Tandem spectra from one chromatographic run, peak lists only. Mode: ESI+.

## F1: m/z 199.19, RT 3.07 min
"M/Z","height (%)"
"96.961","6"
"97.997","5"
"111.061","7"
"139.024","7"
"153.124","15"
"155.150","8"
"157.064","9"
"157.957","27"
"163.044","20"
"167.119","5"
"171.072","9"
"175.982","7"
"181.040","100"
"182.097","20"

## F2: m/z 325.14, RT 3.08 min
"M/Z","height (%)"
"212.049","4"
"263.072","7"
"265.035","8"
"268.083","47"
"269.097","29"
"279.083","16"
"281.137","10"
"289.104","7"
"307.067","100"
"308.074","17"

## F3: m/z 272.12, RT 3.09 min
"M/Z","height (%)"
"207.985","8"
"210.032","6"
"212.073","9"
"226.066","84"
"227.008","4"
"228.127","12"
"230.082","9"
"236.071","13"
"244.248","6"
"254.089","100"
"255.113","16"
"263.108","7"

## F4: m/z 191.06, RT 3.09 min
"M/Z","height (%)"
"131.065","9"
"135.010","14"
"145.053","12"
"147.000","9"
"147.919","12"
"149.077","26"
"149.862","61"
"159.071","10"
"159.998","8"
"162.039","23"
"163.044","35"
"172.037","9"
"172.969","100"
"174.142","29"

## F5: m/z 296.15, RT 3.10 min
"M/Z","height (%)"
"206.106","5"
"206.974","5"
"208.070","7"
"232.044","4"
"234.095","6"
"236.128","11"
"250.081","17"
"251.115","5"
"252.124","22"
"260.132","12"
"268.047","8"
"277.170","20"
"278.069","100"
"279.107","24"

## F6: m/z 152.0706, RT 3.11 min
"M/Z","height (%)"
"80.892","5"
"82.866","22"
"96.008","15"
"106.059","6"
"106.857","5"
"108.087","8"
"108.975","8"
"109.944","99"
"110.978","19"
"124.041","37"
"124.989","14"
"133.916","100"
"134.981","41"
"143.185","7"

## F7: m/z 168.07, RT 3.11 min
"M/Z","height (%)"
"84.048","6"
"98.087","6"
"107.974","7"
"108.911","7"
"110.008","10"
"112.062","15"
"121.994","12"
"124.024","13"
"125.981","100"
"138.100","11"
"139.970","15"
"149.947","95"
"150.998","17"
"158.958","9"

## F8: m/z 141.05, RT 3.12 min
"M/Z","height (%)"
"70.941","5"
"81.066","8"
"82.922","7"
"95.043","16"
"97.047","9"
"97.972","23"
"98.852","30"
"100.112","9"
"108.858","21"
"111.105","11"
"111.953","5"
"113.022","35"
"122.970","100"
"123.945","18"

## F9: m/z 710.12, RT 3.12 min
"M/Z","height (%)"
"447.237","10"
"447.940","10"
"471.061","13"
"566.298","11"
"644.771","9"
"646.240","10"
"648.221","20"
"665.244","10"
"666.018","20"
"673.222","11"
"674.222","14"
"691.084","61"
"692.123","100"
"692.855","21"

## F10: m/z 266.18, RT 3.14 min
"M/Z","height (%)"
"165.985","14"
"181.976","5"
"194.060","11"
"201.998","5"
"204.250","5"
"206.094","6"
"208.088","5"
"220.075","18"
"222.128","14"
"230.051","5"
"238.145","6"
"248.110","100"
"249.082","8"

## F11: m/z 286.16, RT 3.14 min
"M/Z","height (%)"
"197.049","4"
"212.067","38"
"224.207","4"
"226.153","89"
"240.188","12"
"241.138","7"
"242.094","18"
"250.045","13"
"267.221","5"
"268.113","100"
"269.076","26"
"286.159","18"

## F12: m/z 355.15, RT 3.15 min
"M/Z","height (%)"
"291.065","4"
"293.135","7"
"309.069","12"
"310.062","7"
"311.188","8"
"318.959","10"
"320.068","5"
"336.274","11"
"337.073","100"
"338.092","19"

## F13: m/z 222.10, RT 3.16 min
"M/Z","height (%)"
"87.947","8"
"116.055","6"
"129.947","11"
"147.986","44"
"176.027","13"
"177.161","9"
"178.055","11"
"179.091","7"
"180.003","8"
"194.041","9"
"203.041","22"
"204.042","100"
"204.981","28"
"207.138","10"

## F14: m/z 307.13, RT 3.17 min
"M/Z","height (%)"
"175.018","9"
"178.099","10"
"245.105","12"
"246.095","9"
"247.093","8"
"248.117","6"
"260.124","6"
"261.152","12"
"262.082","13"
"263.055","19"
"271.112","13"
"288.108","33"
"289.167","100"
"290.113","22"

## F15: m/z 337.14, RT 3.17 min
"M/Z","height (%)"
"263.040","5"
"275.051","16"
"276.152","5"
"278.027","5"
"291.143","12"
"292.237","8"
"293.216","13"
"294.242","6"
"301.147","5"
"307.208","7"
"309.094","5"
"318.152","19"
"319.035","100"
"320.071","18"

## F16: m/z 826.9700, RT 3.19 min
"M/Z","height (%)"
"311.145","12"
"439.225","8"
"445.068","9"
"525.218","9"
"616.546","8"
"665.201","10"
"710.474","11"
"739.839","9"
"780.490","10"
"781.842","11"
"783.393","24"
"791.243","15"
"808.260","100"
"809.278","33"

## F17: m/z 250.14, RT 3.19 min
"M/Z","height (%)"
"169.031","14"
"190.123","4"
"200.951","13"
"204.080","10"
"204.951","4"
"206.105","11"
"222.052","4"
"232.107","100"
"233.066","6"

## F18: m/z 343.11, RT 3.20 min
"M/Z","height (%)"
"280.140","5"
"281.241","7"
"282.061","4"
"297.037","11"
"298.078","5"
"299.200","11"
"307.011","14"
"324.202","7"
"325.061","100"
"326.143","15"

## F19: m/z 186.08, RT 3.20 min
"M/Z","height (%)"
"111.902","5"
"125.985","23"
"126.870","6"
"137.928","7"
"140.057","10"
"142.044","9"
"144.006","21"
"149.925","6"
"154.016","9"
"155.057","16"
"158.063","5"
"167.962","100"
"169.071","6"
"176.843","7"

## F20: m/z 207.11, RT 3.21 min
"M/Z","height (%)"
"137.039","7"
"138.904","7"
"147.039","7"
"148.042","6"
"151.139","6"
"161.008","18"
"161.928","12"
"163.014","12"
"164.123","10"
"164.952","17"
"175.917","9"
"179.176","22"
"189.042","100"
"190.058","24"

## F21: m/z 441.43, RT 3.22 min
"M/Z","height (%)"
"379.026","6"
"381.082","5"
"382.197","4"
"395.084","7"
"396.062","7"
"397.136","10"
"398.230","4"
"405.055","15"
"406.036","5"
"423.148","100"
"424.099","39"

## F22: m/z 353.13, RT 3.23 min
"M/Z","height (%)"
"291.136","7"
"292.071","6"
"293.211","5"
"306.193","5"
"307.128","14"
"308.164","11"
"309.126","15"
"316.996","11"
"334.155","17"
"335.091","100"
"336.120","23"
"353.133","5"

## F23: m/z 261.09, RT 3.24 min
"M/Z","height (%)"
"156.074","10"
"171.947","72"
"200.101","5"
"201.025","9"
"215.014","26"
"216.104","12"
"217.057","15"
"218.159","10"
"218.997","23"
"232.093","6"
"233.026","14"
"242.145","22"
"243.151","58"
"244.076","100"

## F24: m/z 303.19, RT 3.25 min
"M/Z","height (%)"
"101.930","8"
"148.006","17"
"241.058","14"
"243.122","13"
"244.141","16"
"257.072","29"
"258.098","21"
"259.086","24"
"267.021","13"
"270.978","10"
"274.976","9"
"284.198","23"
"285.069","100"
"286.111","39"

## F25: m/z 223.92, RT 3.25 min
"M/Z","height (%)"
"128.047","9"
"149.054","9"
"163.027","12"
"164.078","9"
"164.991","9"
"176.995","15"
"178.061","14"
"178.980","11"
"180.046","13"
"182.016","7"
"195.027","10"
"205.073","88"
"206.080","100"
"207.017","11"

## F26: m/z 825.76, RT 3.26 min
"M/Z","height (%)"
"423.183","9"
"530.519","8"
"642.009","9"
"718.245","9"
"729.873","10"
"750.014","8"
"763.655","11"
"781.416","18"
"782.188","16"
"789.350","12"
"803.639","9"
"807.233","100"
"808.248","49"
"809.200","13"

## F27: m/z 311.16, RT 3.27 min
"M/Z","height (%)"
"249.113","9"
"251.114","6"
"265.106","14"
"266.016","6"
"267.090","12"
"275.012","6"
"281.073","4"
"283.142","6"
"293.128","100"
"294.009","19"

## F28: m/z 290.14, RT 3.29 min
"M/Z","height (%)"
"128.026","14"
"216.039","7"
"228.196","7"
"229.166","7"
"230.062","9"
"231.048","7"
"244.067","21"
"245.114","9"
"246.069","20"
"247.161","6"
"254.068","16"
"262.105","11"
"272.068","100"
"273.021","33"

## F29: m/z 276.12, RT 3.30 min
"M/Z","height (%)"
"186.085","6"
"201.929","6"
"214.122","10"
"216.046","13"
"217.093","7"
"218.030","7"
"230.149","24"
"231.095","13"
"232.123","26"
"240.128","8"
"248.059","17"
"258.096","100"
"258.994","26"
"276.118","64"

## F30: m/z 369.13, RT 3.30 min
"M/Z","height (%)"
"307.176","6"
"308.128","6"
"309.185","5"
"322.083","5"
"323.107","11"
"324.037","10"
"325.106","15"
"333.007","13"
"334.110","5"
"341.178","5"
"350.191","32"
"351.099","100"
"352.102","16"

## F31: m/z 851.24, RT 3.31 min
"M/Z","height (%)"
"381.310","16"
"451.480","21"
"541.267","20"
"625.395","15"
"751.234","24"
"771.298","21"
"778.124","15"
"780.577","15"
"789.264","15"
"799.023","21"
"806.653","15"
"807.294","32"
"832.799","100"
"833.488","33"

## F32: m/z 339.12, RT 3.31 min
"M/Z","height (%)"
"277.029","8"
"278.056","4"
"279.030","6"
"280.062","7"
"292.104","5"
"293.102","14"
"294.143","7"
"295.181","10"
"303.063","8"
"304.042","5"
"311.126","5"
"320.131","21"
"321.067","100"
"322.026","19"

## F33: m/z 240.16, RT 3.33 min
"M/Z","height (%)"
"166.022","15"
"180.182","5"
"181.057","7"
"182.079","6"
"194.077","25"
"195.058","12"
"196.018","9"
"198.087","7"
"204.187","8"
"212.066","25"
"222.012","100"
"223.157","14"

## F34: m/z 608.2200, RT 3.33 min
"M/Z","height (%)"
"443.189","15"
"470.934","5"
"520.317","6"
"528.447","6"
"534.757","5"
"546.174","13"
"562.012","6"
"564.131","22"
"572.105","16"
"572.908","16"
"576.327","6"
"589.258","9"
"590.134","100"
"591.133","34"

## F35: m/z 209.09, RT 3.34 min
"M/Z","height (%)"
"162.957","6"
"181.091","6"
"190.983","24"
"192.028","100"

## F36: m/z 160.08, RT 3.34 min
"M/Z","height (%)"
"97.965","8"
"113.859","13"
"118.028","8"
"128.096","6"
"132.088","13"
"141.979","100"
"143.061","7"

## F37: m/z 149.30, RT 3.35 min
"M/Z","height (%)"
"106.117","5"
"106.965","24"
"108.085","9"
"120.962","41"
"122.054","13"
"130.922","100"
"132.122","24"
"133.890","4"

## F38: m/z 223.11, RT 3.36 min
"M/Z","height (%)"
"120.014","92"
"147.971","17"
"148.981","7"
"161.086","6"
"163.116","14"
"175.996","8"
"177.023","23"
"178.041","7"
"187.017","7"
"194.197","6"
"195.049","14"
"204.083","24"
"205.061","100"
"206.013","13"

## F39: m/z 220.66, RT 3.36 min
"M/Z","height (%)"
"148.097","7"
"159.979","8"
"162.020","8"
"174.041","13"
"175.025","23"
"176.022","33"
"177.044","20"
"177.984","20"
"179.061","17"
"192.060","20"
"193.024","17"
"202.091","60"
"203.038","100"
"204.145","20"

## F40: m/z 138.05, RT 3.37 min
"M/Z","height (%)"
"68.972","7"
"82.029","8"
"92.938","9"
"95.132","8"
"95.874","100"
"96.890","39"
"98.013","13"
"109.056","7"
"109.972","58"
"110.992","25"
"119.942","53"
"120.970","51"

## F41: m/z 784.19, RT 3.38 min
"M/Z","height (%)"
"404.098","13"
"504.144","14"
"601.049","14"
"609.217","15"
"650.231","20"
"702.825","13"
"721.931","22"
"722.478","27"
"737.543","13"
"739.193","20"
"748.247","32"
"765.379","29"
"766.093","100"
"766.887","53"

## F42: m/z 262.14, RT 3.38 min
"M/Z","height (%)"
"192.018","12"
"198.229","9"
"200.175","8"
"202.045","12"
"203.058","16"
"216.071","24"
"217.110","11"
"218.112","18"
"226.049","19"
"234.086","13"
"244.053","100"
"245.004","21"
"247.113","7"
"252.850","8"

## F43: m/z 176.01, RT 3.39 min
"M/Z","height (%)"
"116.036","6"
"119.927","8"
"126.993","13"
"129.899","33"
"133.134","6"
"134.128","12"
"144.033","16"
"148.006","22"
"157.009","13"
"157.942","100"
"159.064","15"

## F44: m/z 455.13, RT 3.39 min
"M/Z","height (%)"
"391.042","4"
"394.090","4"
"409.098","8"
"410.191","12"
"411.168","11"
"419.077","16"
"436.050","41"
"437.020","100"
"438.114","28"

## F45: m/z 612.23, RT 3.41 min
"M/Z","height (%)"
"450.429","7"
"523.995","6"
"532.233","7"
"550.284","22"
"566.052","5"
"567.087","6"
"568.252","17"
"576.065","21"
"577.073","8"
"580.848","8"
"593.470","19"
"594.049","100"
"595.147","46"
"603.196","6"

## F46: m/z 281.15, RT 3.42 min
"M/Z","height (%)"
"121.984","11"
"122.946","10"
"135.981","8"
"164.976","18"
"219.076","5"
"220.980","6"
"235.027","10"
"236.128","5"
"237.042","11"
"245.101","22"
"253.123","6"
"262.148","10"
"263.099","100"
"264.064","14"

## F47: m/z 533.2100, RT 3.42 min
"M/Z","height (%)"
"471.237","5"
"487.011","9"
"488.542","6"
"489.166","11"
"490.211","5"
"497.069","18"
"498.016","8"
"514.411","12"
"515.157","100"
"516.088","25"
"517.270","5"
"523.987","7"

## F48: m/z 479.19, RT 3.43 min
"M/Z","height (%)"
"203.984","31"
"276.108","8"
"417.183","10"
"418.250","5"
"432.137","8"
"433.059","13"
"434.087","14"
"435.163","15"
"442.081","5"
"443.084","16"
"444.026","7"
"460.241","47"
"461.091","100"
"462.146","29"

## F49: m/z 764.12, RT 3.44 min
"M/Z","height (%)"
"581.199","17"
"584.895","13"
"660.700","13"
"676.451","11"
"702.211","16"
"719.405","42"
"720.236","29"
"721.282","13"
"727.242","12"
"728.099","33"
"729.116","17"
"745.116","53"
"746.144","100"
"747.322","24"

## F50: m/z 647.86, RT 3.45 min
"M/Z","height (%)"
"559.256","5"
"586.228","6"
"594.147","4"
"594.975","9"
"601.222","6"
"602.181","9"
"603.168","13"
"604.478","7"
"611.068","14"
"611.968","20"
"629.053","61"
"630.174","100"
"630.982","14"
"639.343","6"

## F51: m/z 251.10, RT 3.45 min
"M/Z","height (%)"
"145.943","72"
"189.881","4"
"190.978","8"
"192.090","4"
"205.117","10"
"205.994","6"
"207.069","9"
"215.943","5"
"223.208","6"
"232.189","15"
"233.046","100"
"233.991","13"

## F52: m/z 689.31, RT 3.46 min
"M/Z","height (%)"
"218.171","5"
"376.246","5"
"526.561","5"
"587.269","7"
"607.297","9"
"609.952","5"
"627.231","13"
"635.080","10"
"644.362","6"
"645.320","15"
"646.162","6"
"653.219","27"
"671.049","100"
"672.312","17"

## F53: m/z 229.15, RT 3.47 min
"M/Z","height (%)"
"128.825","12"
"146.911","11"
"169.110","9"
"169.971","4"
"182.998","44"
"184.027","12"
"185.140","8"
"187.081","7"
"193.088","7"
"197.119","6"
"200.988","11"
"211.023","100"
"212.133","14"
"220.076","5"

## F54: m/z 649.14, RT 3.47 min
"M/Z","height (%)"
"502.192","12"
"539.065","9"
"557.364","8"
"587.068","19"
"603.106","17"
"604.241","10"
"605.214","33"
"606.518","8"
"609.103","12"
"613.338","10"
"630.140","41"
"631.156","100"
"632.182","35"
"640.619","10"

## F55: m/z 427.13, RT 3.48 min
"M/Z","height (%)"
"365.049","9"
"381.185","13"
"382.186","7"
"383.203","12"
"391.108","17"
"408.190","19"
"409.076","100"
"410.098","23"

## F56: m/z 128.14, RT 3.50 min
"M/Z","height (%)"
"82.924","38"
"85.022","5"
"85.949","12"
"99.916","9"
"100.981","8"
"109.927","26"
"110.971","100"

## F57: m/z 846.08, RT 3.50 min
"M/Z","height (%)"
"311.014","11"
"429.878","20"
"488.223","12"
"552.433","19"
"670.152","14"
"707.450","12"
"720.752","16"
"740.062","27"
"793.765","22"
"802.451","15"
"805.911","24"
"824.419","25"
"827.026","73"
"828.203","100"

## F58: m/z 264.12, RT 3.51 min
"M/Z","height (%)"
"159.994","4"
"178.119","14"
"200.060","6"
"202.093","9"
"204.159","6"
"206.021","7"
"218.109","24"
"219.040","4"
"220.112","15"
"228.025","8"
"236.154","14"
"246.094","100"
"247.044","15"

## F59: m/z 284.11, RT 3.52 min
"M/Z","height (%)"
"175.030","15"
"193.037","10"
"220.055","8"
"222.108","8"
"224.026","32"
"238.037","95"
"239.047","6"
"240.061","11"
"248.147","14"
"256.134","5"
"265.136","24"
"266.123","100"
"267.169","15"
"274.924","8"

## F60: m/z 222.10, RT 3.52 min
"M/Z","height (%)"
"88.033","10"
"129.940","7"
"147.988","51"
"162.012","7"
"176.012","25"
"177.120","7"
"178.013","23"
"179.052","6"
"179.991","11"
"193.994","6"
"202.995","14"
"204.049","100"
"205.108","11"
"207.151","10"

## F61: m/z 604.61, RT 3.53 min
"M/Z","height (%)"
"542.153","15"
"543.127","7"
"551.147","6"
"558.041","8"
"559.159","12"
"560.034","21"
"561.291","8"
"568.066","14"
"569.160","29"
"569.874","7"
"586.090","100"
"587.095","87"
"588.191","16"
"595.094","8"

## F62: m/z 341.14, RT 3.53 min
"M/Z","height (%)"
"279.100","4"
"280.133","5"
"281.093","4"
"294.987","13"
"296.146","6"
"297.124","11"
"305.086","13"
"306.057","6"
"322.174","8"
"323.089","100"
"324.098","19"

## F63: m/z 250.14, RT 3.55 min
"M/Z","height (%)"
"164.177","6"
"187.967","8"
"189.996","13"
"204.018","16"
"205.051","5"
"206.084","18"
"214.125","7"
"218.053","5"
"222.124","7"
"232.056","100"
"233.096","19"

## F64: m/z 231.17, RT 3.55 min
"M/Z","height (%)"
"85.977","100"
"118.070","6"
"171.090","8"
"171.950","8"
"174.972","6"
"185.062","26"
"186.063","7"
"187.089","6"
"189.161","11"
"195.152","8"
"203.080","20"
"213.007","82"
"214.000","19"
"222.187","5"

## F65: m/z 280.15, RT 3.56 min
"M/Z","height (%)"
"134.044","5"
"192.043","4"
"194.090","5"
"216.075","6"
"217.991","6"
"220.183","12"
"234.068","31"
"235.040","7"
"236.080","16"
"244.067","9"
"252.115","7"
"262.104","100"
"263.049","14"

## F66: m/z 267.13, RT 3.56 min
"M/Z","height (%)"
"181.027","5"
"205.142","8"
"207.079","6"
"221.076","14"
"223.186","12"
"231.109","6"
"239.103","5"
"249.150","100"
"250.079","14"

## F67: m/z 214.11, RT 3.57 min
"M/Z","height (%)"
"121.972","18"
"150.000","9"
"153.977","13"
"168.047","100"
"186.047","5"
"196.072","46"

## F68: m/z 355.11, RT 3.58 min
"M/Z","height (%)"
"294.128","5"
"295.057","6"
"309.141","13"
"310.149","5"
"311.137","10"
"319.075","10"
"327.008","5"
"336.199","22"
"337.045","100"
"338.031","15"

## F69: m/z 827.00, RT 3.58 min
"M/Z","height (%)"
"405.259","17"
"502.419","10"
"558.006","16"
"586.083","10"
"668.238","11"
"700.527","16"
"722.988","14"
"737.034","10"
"738.398","11"
"772.974","16"
"782.367","24"
"808.146","67"
"808.773","40"
"809.307","100"

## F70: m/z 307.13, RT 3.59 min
"M/Z","height (%)"
"245.097","10"
"246.157","7"
"247.105","8"
"261.071","9"
"262.144","12"
"263.081","19"
"271.103","8"
"271.950","6"
"277.102","5"
"279.036","7"
"288.049","20"
"289.044","100"
"289.991","25"
"307.133","20"

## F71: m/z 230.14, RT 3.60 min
"M/Z","height (%)"
"155.991","9"
"161.963","100"
"170.090","13"
"184.066","9"
"186.062","5"
"194.058","9"
"202.147","7"
"212.025","47"
"212.960","7"

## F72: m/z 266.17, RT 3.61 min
"M/Z","height (%)"
"164.101","16"
"178.050","7"
"180.077","12"
"204.110","7"
"206.092","11"
"220.064","13"
"222.110","9"
"230.074","7"
"238.200","6"
"248.090","100"
"249.100","11"

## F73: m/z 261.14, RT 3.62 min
"M/Z","height (%)"
"200.174","8"
"200.975","6"
"202.052","8"
"203.205","5"
"215.089","17"
"216.061","12"
"217.087","13"
"218.091","5"
"219.162","27"
"224.992","7"
"233.125","10"
"243.055","100"
"244.110","32"
"251.960","5"

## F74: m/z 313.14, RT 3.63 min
"M/Z","height (%)"
"249.179","5"
"267.095","12"
"268.125","5"
"269.177","10"
"277.039","9"
"285.279","5"
"295.028","100"
"296.072","19"

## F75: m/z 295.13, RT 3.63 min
"M/Z","height (%)"
"233.113","9"
"234.042","6"
"235.135","7"
"248.077","6"
"249.058","16"
"250.208","9"
"251.100","15"
"259.150","6"
"276.144","24"
"277.050","100"
"278.069","12"

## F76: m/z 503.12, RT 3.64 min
"M/Z","height (%)"
"439.205","4"
"441.098","6"
"450.007","5"
"457.220","4"
"458.229","5"
"459.174","23"
"467.056","20"
"468.219","8"
"484.317","18"
"485.135","100"
"485.995","40"
"493.977","6"

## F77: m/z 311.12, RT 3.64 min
"M/Z","height (%)"
"247.098","5"
"249.140","6"
"251.097","6"
"265.089","17"
"266.070","4"
"267.072","15"
"275.060","9"
"293.091","100"
"294.058","22"

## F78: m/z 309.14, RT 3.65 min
"M/Z","height (%)"
"246.122","4"
"247.063","9"
"248.085","6"
"249.123","6"
"250.050","6"
"262.103","5"
"263.064","17"
"264.007","8"
"265.150","16"
"273.055","7"
"281.126","7"
"290.231","33"
"291.107","100"
"292.184","16"

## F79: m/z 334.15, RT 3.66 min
"M/Z","height (%)"
"246.087","5"
"270.035","6"
"272.205","5"
"275.199","6"
"288.129","12"
"289.070","8"
"290.165","17"
"291.137","6"
"298.068","10"
"299.068","10"
"306.099","5"
"316.085","100"
"317.017","38"
"325.020","6"

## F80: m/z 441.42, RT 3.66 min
"M/Z","height (%)"
"379.070","7"
"395.062","9"
"396.135","8"
"397.207","14"
"398.263","8"
"405.102","15"
"406.113","7"
"423.015","100"
"424.042","51"
"425.023","4"

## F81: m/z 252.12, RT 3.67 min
"M/Z","height (%)"
"164.093","6"
"192.115","7"
"206.082","15"
"208.084","10"
"220.103","6"
"232.995","11"
"234.112","100"
"235.104","7"

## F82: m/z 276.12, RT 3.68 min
"M/Z","height (%)"
"167.968","5"
"185.999","17"
"204.066","5"
"216.085","9"
"230.051","22"
"231.092","8"
"231.989","15"
"234.085","8"
"240.159","7"
"248.052","10"
"257.063","8"
"258.090","100"
"259.068","22"
"266.957","6"

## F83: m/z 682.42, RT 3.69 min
"M/Z","height (%)"
"335.124","7"
"353.170","7"
"567.151","15"
"617.994","9"
"620.053","8"
"629.118","12"
"637.568","7"
"638.328","29"
"639.102","14"
"646.140","22"
"647.067","11"
"663.981","100"
"665.003","37"
"665.937","7"

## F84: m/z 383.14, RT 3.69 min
"M/Z","height (%)"
"321.099","8"
"323.104","6"
"337.034","11"
"338.112","4"
"339.128","11"
"346.976","8"
"365.133","100"
"366.123","15"

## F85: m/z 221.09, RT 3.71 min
"M/Z","height (%)"
"174.987","100"
"203.021","18"
"204.044","8"

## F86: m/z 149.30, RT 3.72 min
"M/Z","height (%)"
"85.016","18"
"86.968","13"
"92.988","11"
"101.003","5"
"104.912","13"
"105.970","11"
"107.018","11"
"118.877","10"
"121.108","60"
"129.023","12"
"130.987","67"
"131.971","100"
"137.098","6"

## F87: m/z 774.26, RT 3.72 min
"M/Z","height (%)"
"316.232","10"
"378.978","10"
"418.045","10"
"465.891","12"
"548.213","16"
"558.927","15"
"580.693","11"
"641.501","13"
"721.195","25"
"730.253","62"
"738.090","9"
"738.849","23"
"756.010","100"
"757.160","12"

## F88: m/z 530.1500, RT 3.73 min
"M/Z","height (%)"
"450.096","4"
"466.241","7"
"468.221","5"
"470.118","5"
"477.072","6"
"484.179","7"
"485.233","6"
"486.099","12"
"493.084","5"
"494.063","17"
"494.978","19"
"511.168","25"
"512.086","100"
"513.071","27"

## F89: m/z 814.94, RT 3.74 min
"M/Z","height (%)"
"299.118","24"
"357.854","21"
"401.349","21"
"465.361","24"
"734.167","31"
"744.934","26"
"770.861","17"
"772.322","26"
"778.236","15"
"785.289","15"
"796.099","86"
"797.158","100"
"805.525","22"
"806.403","20"

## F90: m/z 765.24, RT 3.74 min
"M/Z","height (%)"
"380.329","12"
"470.298","8"
"533.550","10"
"618.221","9"
"629.326","9"
"685.086","17"
"703.214","12"
"719.237","9"
"721.143","14"
"729.558","8"
"732.361","8"
"746.183","16"
"747.076","100"
"747.755","15"

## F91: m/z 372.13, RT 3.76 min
"M/Z","height (%)"
"282.024","5"
"310.188","5"
"312.048","4"
"326.082","11"
"327.132","9"
"328.165","10"
"335.269","5"
"336.119","18"
"336.954","7"
"353.013","23"
"354.059","100"
"354.994","35"

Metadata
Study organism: Coral reef sea water
Acquired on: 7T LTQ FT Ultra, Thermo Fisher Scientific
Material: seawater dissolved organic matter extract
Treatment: off reef seawater
Method: reverse phase LC, positive ESI, FT-ICR
Setting: near-shore hard bottom reef
Study: MetaboLights MTBLS281 - GNPS Sponge exhalent seawater contains a unique chemical profile of dissolved organic matter
